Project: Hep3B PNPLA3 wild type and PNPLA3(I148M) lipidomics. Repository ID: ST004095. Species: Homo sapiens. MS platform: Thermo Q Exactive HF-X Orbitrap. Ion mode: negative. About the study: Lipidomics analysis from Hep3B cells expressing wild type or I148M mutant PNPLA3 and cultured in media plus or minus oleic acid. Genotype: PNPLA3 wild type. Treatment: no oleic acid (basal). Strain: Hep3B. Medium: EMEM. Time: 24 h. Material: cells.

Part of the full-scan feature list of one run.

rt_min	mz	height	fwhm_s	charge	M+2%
18.64	739.6575	7.4e4	5	1	-
18.64	676.6611	5.2e4	5	-	-
18.64	1529.9031	3.9e4	29	1	-
18.65	1435.9677	1.9e5	9	1	43
18.65	1497.9745	1.2e5	12	1	-
18.67	1457.9461	3.8e4	6	-	-
18.67	764.6074	3.7e4	97	-	-
18.68	1487.9182	1.2e5	9	1	41
18.68	698.4712	1.2e5	11	-	-
18.68	917.7051	7.1e4	32	1	-
18.68	1623.8924	4.1e4	6	-	-
18.70	1555.9057	7.7e4	8	1	41
18.70	277.1445	3.7e4	64	-	-
18.71	891.6899	5.8e4	23	-	-
18.73	698.9727	7.6e4	10	2	-
18.73	748.6180	5.9e4	47	-	-
18.73	829.5913	4.1e4	11	-	-
18.74	595.5677	5.0e4	61	-	-
18.74	249.0346	4.8e4	12	-	-
18.74	841.6269	4.4e4	65	-	-
18.76	820.7409	5.7e4	7	1	-
18.76	830.5938	4.1e4	25	-	-
18.76	1007.8971	4.0e4	44	-	-
18.76	213.9104	3.8e4	33	-	-
18.77	551.5408	2.1e5	79	1	-
18.77	711.4792	1.8e5	8	2	-
18.77	1513.9330	1.7e5	10	1	59
18.77	860.5910	1.5e5	67	-	-
18.77	1581.9201	1.1e5	10	1	55
18.77	473.2824	1.0e5	34	1	-
18.77	566.5597	1.0e5	80	-	-
18.77	1495.9612	8.3e4	18	1	-
18.77	808.7402	5.2e4	4	-	-
18.77	637.5901	4.8e4	26	-	-
18.77	1461.9092	4.6e4	7	-	-
18.79	1649.9071	7.7e4	7	1	34
18.79	1499.9917	7.7e4	18	1	40
18.79	834.7557	5.9e4	4	-	-
18.79	1011.8134	4.5e4	19	-	-
18.80	1507.9148	5.9e4	8	1	-
18.80	744.5979	5.6e4	32	-	-
18.80	482.3358	3.8e4	11	-	-
18.80	1559.9339	3.7e4	12	1	61
18.82	816.6077	3.9e4	74	-	-
18.83	856.6805	4.6e4	8	-	-
18.84	1385.9485	1.5e5	12	1	36
18.84	659.4539	4.5e4	56	-	-
18.84	716.6163	4.5e4	92	-	-
18.84	1534.9355	4.2e4	10	-	-
18.86	737.5805	1.0e5	109	-	-
18.86	297.1622	4.2e4	22	-	-
18.86	743.6335	4.1e4	89	-	-
18.86	290.8656	3.8e4	44	-	-
18.88	735.5817	2.4e5	107	-	-
18.88	859.5881	2.2e5	71	-	-
18.88	1539.9478	1.1e5	11	1	70
18.88	1607.9365	8.5e4	8	1	56
18.88	840.6216	5.5e4	41	-	-
18.88	717.6118	4.5e4	39	-	-
18.88	1530.9156	4.3e4	10	-	-
18.88	761.6048	4.1e4	57	-	-
18.89	724.4868	1.4e5	9	2	-
18.89	724.6841	6.5e4	6	1	-
18.91	214.3765	6.3e4	21	-	-
18.92	311.2228	3.8e4	106	-	-
18.94	1411.9643	3.2e5	10	1	44
18.94	694.6728	4.1e4	4	-	-
18.95	1433.9452	5.6e4	10	1	-
18.95	967.8447	3.8e4	7	1	-
18.98	265.1478	4.6e4	53	-	-
19.02	1437.9806	3.1e5	9	1	46
19.02	1497.9757	7.9e4	10	1	-
19.02	1459.9624	6.4e4	10	1	66
19.04	520.9098	2.7e5	9	-	-
19.04	1373.9481	2.5e5	13	1	-
19.04	1347.9321	7.6e4	11	1	-
19.04	248.8868	6.3e4	21	-	-
19.06	1557.9217	4.5e4	16	1	-
19.07	846.7557	1.7e5	9	1	-
19.08	1421.9457	2.2e5	14	1	-
19.08	822.7557	1.7e5	5	1	19
19.08	820.7405	1.4e5	4	1	-
19.08	315.2539	4.7e4	46	-	-
19.10	1489.9351	6.7e4	15	1	-
19.10	699.4793	6.1e4	10	2	-
19.10	688.9572	3.9e4	46	-	-
19.11	848.7704	1.8e5	6	1	19
19.11	539.5051	4.1e4	46	-	-
19.13	736.5850	1.2e5	130	-	-
19.13	1403.9747	4.7e4	9	-	-
19.14	712.4871	1.4e5	11	1	-
19.14	1463.9981	5.3e4	9	1	-
19.14	1509.9306	5.2e4	7	1	45
19.16	569.5141	6.4e4	42	-	-
19.16	1651.9234	5.5e4	10	1	-
19.17	1515.9475	1.5e5	11	1	47
19.17	1583.9359	1.1e5	9	1	-
19.17	639.5931	9.8e4	75	-	-
19.17	541.4832	8.2e4	46	-	-
19.17	738.5830	5.1e4	68	-	-
19.17	271.2279	4.4e4	25	-	-
19.17	728.6029	4.2e4	31	-	-
19.17	1719.9094	3.7e4	14	-	-
19.19	555.4984	2.9e5	97	-	-
19.19	299.9189	2.9e5	96	1	-
19.19	565.5564	2.4e5	90	-	-
19.19	712.9887	1.2e5	11	-	-
19.19	481.3322	1.1e5	81	-	-
19.19	580.5755	7.3e4	100	-	-
19.19	236.1051	6.8e4	61	-	-
19.20	462.3225	4.7e4	92	-	-
19.22	1610.9538	9.0e4	9	1	-
19.22	727.5997	4.6e4	34	-	-
19.22	329.2332	4.4e4	74	-	-
19.22	621.4752	4.3e4	75	-	-
19.22	269.2123	3.8e4	66	-	-
19.23	527.4667	3.6e5	95	-	-
19.23	725.4950	1.4e5	11	2	-
19.23	221.1543	5.4e4	37	-	-
19.23	1535.9446	5.3e4	8	1	60
19.23	1677.9383	4.8e4	10	1	-
19.25	583.5301	2.3e5	95	1	-
19.25	1541.9639	1.6e5	10	1	41
19.25	715.6129	8.6e4	121	-	-
19.25	862.6848	8.5e4	7	1	-
19.25	612.5638	6.7e4	74	-	-
19.25	531.4084	4.6e4	54	-	-
19.26	499.4354	2.5e5	96	-	-
19.26	708.6884	8.0e4	5	1	-
19.26	1609.9513	7.4e4	12	-	-
19.26	773.6416	3.8e4	71	-	-
19.28	1294.1255	6.7e4	5	1	53
19.28	1387.9634	4.8e4	11	1	54
19.34	1478.0088	1.9e5	11	1	42
19.34	1413.9786	1.4e5	12	1	46
19.35	214.3786	6.1e4	20	-	-
19.35	1500.9954	4.6e4	12	-	-
19.35	1436.9687	4.2e4	12	-	-
19.35	1461.9766	3.8e4	12	1	-
19.37	1439.9957	2.2e5	11	1	47
19.37	757.6465	4.3e4	65	-	-
19.38	249.0295	7.8e4	9	-	-
19.40	702.5873	8.1e4	126	-	-
19.40	848.7706	8.1e4	5	1	-
19.41	836.7703	3.8e4	4	-	-
19.42	822.7559	6.5e4	5	1	-
19.47	1592.3751	6.4e4	5	1	59
19.47	1466.0142	5.9e4	9	1	49
19.50	1375.9633	2.4e5	12	1	46
19.50	1349.9487	7.2e4	11	1	30
19.50	1063.8641	5.9e4	5	1	-
19.50	975.9069	3.7e4	5	-	-
19.52	995.8761	1.9e5	5	1	26
19.56	1294.1249	4.0e4	5	1	-
19.57	1518.9667	5.5e4	15	1	-
19.59	1476.9950	1.1e5	12	-	-
19.59	726.5021	4.4e4	10	-	-
19.59	1585.9493	4.0e4	10	-	-
19.60	1431.0050	9.1e4	12	-	-
19.60	713.4947	5.6e4	15	-	-
19.63	1456.0168	2.3e5	12	1	-
19.63	248.8849	1.3e5	5	-	-
19.63	1517.9622	6.7e4	14	-	-
19.63	248.9843	6.3e4	14	-	-
19.63	650.8683	4.7e4	34	-	-
19.63	636.6380	4.0e4	43	-	-
19.63	655.6248	3.9e4	22	-	-
19.65	250.1086	9.5e4	7	-	-
19.65	221.8784	7.8e4	9	-	-
19.65	211.0971	7.1e4	37	-	-
19.65	556.8803	5.6e4	25	-	-
19.65	248.9885	5.3e4	11	-	-
19.65	297.0590	5.1e4	50	-	-
19.65	387.1023	4.9e4	13	-	-
19.65	572.8532	4.8e4	17	-	-
19.65	700.4867	4.6e4	17	-	-
19.65	285.2071	4.0e4	99	-	-
19.66	204.9700	1.7e5	11	-	-
19.66	374.9065	1.4e5	15	-	-
19.66	402.9845	1.3e5	14	-	-
19.66	317.9510	5.8e4	9	-	-
19.66	472.9166	5.4e4	5	-	-
19.66	645.1501	4.8e4	10	-	-
19.66	372.9013	4.6e4	13	-	-
19.66	240.9285	4.2e4	7	-	-
19.66	1481.0260	4.1e4	13	-	-
19.66	498.9165	3.7e4	15	-	-
19.68	378.9183	3.4e5	11	-	-
19.68	446.9055	2.5e5	11	-	-
19.68	249.0286	1.7e5	4	-	-
19.68	332.9217	1.3e5	9	-	-
19.68	362.9412	1.1e5	11	-	-
19.68	470.9717	9.8e4	14	-	-
19.68	582.8804	8.9e4	27	-	-
19.68	333.9379	7.9e4	10	-	-
19.68	713.9958	6.2e4	5	-	-
19.68	330.9933	5.9e4	9	-	-
19.68	436.8768	5.3e4	11	-	-
19.68	464.9547	5.1e4	8	-	-
19.68	394.8918	5.1e4	6	-	-
19.68	376.9037	5.0e4	10	-	-
19.68	520.9326	4.6e4	6	-	-
19.68	462.8800	4.4e4	10	-	-
19.68	369.3373	4.0e4	31	-	-
19.68	356.1437	3.8e4	17	-	-
19.68	532.9423	3.8e4	14	-	-
19.68	302.8301	3.7e4	13	-	-
19.68	316.9583	3.7e4	4	-	-
19.69	385.9387	2.2e5	15	1	-
19.69	286.0268	2.2e5	13	-	-
19.69	248.8895	2.1e5	11	-	-
19.69	306.9190	1.6e5	11	-	-
19.69	348.9540	1.1e5	13	-	-
19.69	468.8960	1.1e5	13	-	-
19.69	1415.9927	6.4e4	15	-	-
19.69	486.9966	6.0e4	25	-	-
19.69	874.7862	5.5e4	7	-	-
19.69	430.9283	5.3e4	11	-	-
19.69	1389.9782	5.1e4	9	-	-
19.69	300.9019	4.5e4	8	-	-
19.69	210.9686	4.3e4	15	-	-
19.71	249.0351	1.7e5	10	-	-
19.71	442.8937	1.2e5	13	-	-
19.71	214.3753	1.0e5	10	-	-
19.71	510.8812	8.6e4	33	-	-
19.71	918.7172	5.2e4	29	1	-
19.71	469.9132	4.8e4	15	-	-
19.71	352.9878	4.6e4	25	-	-
19.71	223.0281	3.9e4	48	-	-
19.71	508.8765	3.7e4	9	-	-
19.72	248.9317	5.6e4	19	-	-
19.72	443.0619	5.1e4	27	-	-
19.72	457.0774	4.9e4	12	-	-
19.72	330.0359	3.9e4	18	-	-
19.73	606.9475	6.7e4	5	-	-
19.73	1416.9977	6.3e4	6	-	-
19.73	624.8681	5.7e4	25	-	-
19.73	522.9143	5.2e4	17	-	-
19.73	1443.0131	4.6e4	10	-	-
19.73	572.9244	3.9e4	26	-	-
19.75	588.8976	1.7e5	33	-	-
19.75	514.8931	1.4e5	17	-	-
19.75	657.4738	4.2e4	7	-	-
19.75	1390.9813	4.1e4	7	-	-
19.76	579.5722	2.0e5	94	-	-
19.76	274.9766	1.7e5	37	-	-
19.76	608.6072	7.1e4	32	-	-
19.76	672.8600	4.3e4	10	-	-
19.78	249.0281	6.2e4	8	-	-
19.81	607.6036	1.5e5	124	-	-
19.81	1294.1260	1.0e5	5	1	47
19.82	742.6319	4.4e4	21	-	-
19.84	721.5861	3.8e4	18	-	-
19.85	793.6290	1.3e5	10	-	-
19.85	843.5925	4.1e4	10	1	-
19.87	798.6058	9.0e4	15	-	-
19.88	860.5905	7.5e4	11	1	-
19.90	285.2070	3.8e4	20	-	-
19.90	723.6858	3.7e4	25	-	-
19.93	1377.9788	1.4e5	12	1	39
19.93	214.3783	7.3e4	16	-	-
19.93	248.9843	5.5e4	7	-	-
19.93	296.8926	5.2e4	36	-	-
19.93	1493.9639	5.2e4	13	1	-
19.93	514.4543	4.1e4	17	-	-
19.94	743.5951	1.0e5	132	-	-
19.94	485.4197	9.9e4	38	-	-
19.94	538.9595	9.6e4	24	-	-
19.94	248.8840	8.1e4	12	-	-
19.94	248.9761	7.8e4	5	-	-
19.94	369.9649	4.7e4	4	-	-
19.94	226.9847	3.9e4	6	-	-
19.96	1430.0092	2.5e5	12	1	34
19.96	556.5013	1.3e5	73	-	-
19.96	1456.0214	1.2e5	19	-	-
19.96	594.5912	9.8e4	76	-	-
19.96	407.1687	9.1e4	108	-	-
19.96	488.8935	6.5e4	5	-	-
19.96	367.9606	5.6e4	8	-	-
19.96	248.9884	5.6e4	13	-	-
19.96	364.8794	4.7e4	27	-	-
19.96	298.9573	4.4e4	20	-	-
19.97	248.8913	1.1e5	12	-	-
19.97	430.0689	9.6e4	36	-	-
19.97	504.8652	4.7e4	7	-	-
19.97	1482.0338	4.2e4	13	-	-
19.97	701.9971	3.8e4	8	-	-
19.99	229.9055	5.1e4	25	-	-
19.99	248.9315	4.0e4	6	-	-
19.99	668.6269	3.8e4	16	-	-
20.00	850.7871	6.3e4	5	1	-
20.01	1457.0274	7.5e4	19	1	-
20.06	797.6022	2.1e5	9	1	14
20.06	859.5875	1.0e5	10	-	-
20.06	667.6235	8.4e4	68	-	-
20.06	769.5704	4.8e4	8	-	-
20.06	724.8728	4.4e4	27	-	-
20.08	593.5879	1.7e5	114	-	-
20.08	815.6047	7.7e4	10	-	-
20.08	763.6051	6.6e4	11	-	-
20.08	839.6182	4.4e4	6	-	-
20.08	714.6236	4.0e4	27	-	-
20.09	843.5926	4.6e4	6	-	-
20.09	688.9573	4.3e4	26	-	-
20.11	280.8984	3.8e4	34	-	-
20.12	611.5618	1.6e5	78	-	-
20.12	656.8850	1.4e5	30	-	-
20.12	436.9493	7.6e4	35	-	-
20.12	578.8688	5.6e4	32	-	-
20.12	273.9804	5.6e4	34	-	-
20.12	727.6000	5.4e4	27	-	-
20.12	410.9513	4.9e4	16	-	-
20.13	504.9363	2.3e5	34	-	-
20.13	249.0288	9.0e4	5	-	-
20.13	604.8721	5.8e4	7	-	-
20.13	368.8895	5.6e4	6	-	-
20.13	773.6418	3.7e4	31	-	-
20.15	536.8838	1.8e5	18	-	-
20.15	400.9091	1.5e5	5	-	-
20.15	248.9926	9.2e4	9	-	-
20.15	333.9380	8.3e4	5	-	-
20.15	214.3744	8.1e4	9	-	-
20.15	430.9280	5.3e4	7	-	-
20.15	928.8342	4.6e4	5	-	-
20.15	498.1533	4.0e4	35	-	-
20.15	761.6047	4.0e4	34	-	-
20.15	436.8768	3.7e4	14	-	-
20.16	378.9182	3.6e5	34	-	-
20.16	249.0344	2.4e5	12	-	-
20.16	238.9316	1.3e5	7	-	-
20.16	317.9510	8.0e4	15	-	-
20.16	308.9157	7.8e4	5	-	-
20.16	300.9020	4.7e4	5	-	-
20.16	402.8845	3.7e4	12	-	-
20.18	248.9844	8.0e4	7	-	-
20.18	429.1506	5.8e4	12	-	-
20.18	925.7506	5.5e4	4	-	-
20.18	356.1438	5.2e4	17	-	-
20.18	228.9634	4.9e4	18	-	-
20.18	291.0335	4.5e4	4	-	-
20.18	371.9009	4.2e4	25	-	-
20.19	901.7502	1.8e5	9	1	-
20.19	856.7637	8.8e4	4	-	-
20.19	229.1442	3.7e4	80	-	-
20.21	336.9416	9.8e4	11	-	-
20.21	225.0072	8.4e4	8	-	-
20.21	268.9542	4.5e4	10	-	-
20.21	257.0519	3.8e4	4	-	-
20.22	226.9656	2.8e5	12	1	-
20.24	288.9364	5.0e4	15	-	-
20.25	247.8198	9.5e4	8	-	-
20.25	823.7038	9.0e4	4	-	-
20.25	215.0046	5.5e4	12	-	-
20.27	927.7656	9.5e4	5	-	-
20.27	401.0827	3.9e4	7	-	-
20.27	217.0001	3.7e4	5	-	-
20.28	362.9410	1.6e5	13	-	-
20.28	328.9978	3.8e4	11	-	-
20.30	248.9845	9.0e4	27	-	-
20.30	330.9935	5.2e4	15	-	-
20.30	249.2047	4.7e4	8	-	-
20.30	328.9033	3.9e4	9	-	-
20.30	303.9135	3.9e4	30	-	-
20.31	249.0315	2.4e5	8	-	-
20.31	204.9699	1.7e5	28	-	-
20.31	332.9218	1.6e5	21	-	-
20.31	248.8923	1.3e5	8	-	-
20.31	248.9797	1.1e5	18	-	-
20.31	248.9272	9.4e4	19	-	-
20.31	248.7129	5.1e4	11	-	-
20.31	372.9016	4.8e4	19	-	-
20.31	440.8886	4.1e4	4	-	-
20.31	298.9573	3.9e4	26	-	-
20.31	460.1185	3.9e4	26	-	-
20.31	379.1559	3.8e4	22	-	-
20.33	622.6225	7.1e4	56	-	-
20.33	239.0922	7.0e4	74	-	-
20.33	300.9019	5.0e4	25	-	-
20.33	435.8937	5.0e4	25	-	-
20.33	373.0493	4.0e4	6	-	-
20.34	248.8850	1.9e5	9	-	-
20.34	238.9315	1.5e5	26	-	-
20.34	470.9719	1.3e5	21	-	-
20.34	214.3725	6.1e4	13	-	-
20.34	226.9848	3.9e4	14	-	-
20.34	302.8294	3.8e4	31	-	-
20.36	930.8488	4.4e4	5	-	-
20.36	280.9665	3.8e4	28	-	-
20.37	528.4699	1.3e5	25	1	-
20.37	1432.0250	9.5e4	12	1	48
20.37	723.6861	4.3e4	21	-	-
20.37	540.9051	4.0e4	19	-	-
20.37	542.4861	3.7e4	60	-	-
20.39	1406.0100	1.1e5	14	1	47
20.39	513.4513	9.5e4	23	-	-
20.39	737.5801	7.0e4	9	-	-
20.40	581.5276	7.0e4	21	-	-
20.40	695.6548	5.6e4	27	-	-
20.40	640.9113	3.7e4	16	-	-
20.42	308.9160	6.8e4	24	-	-
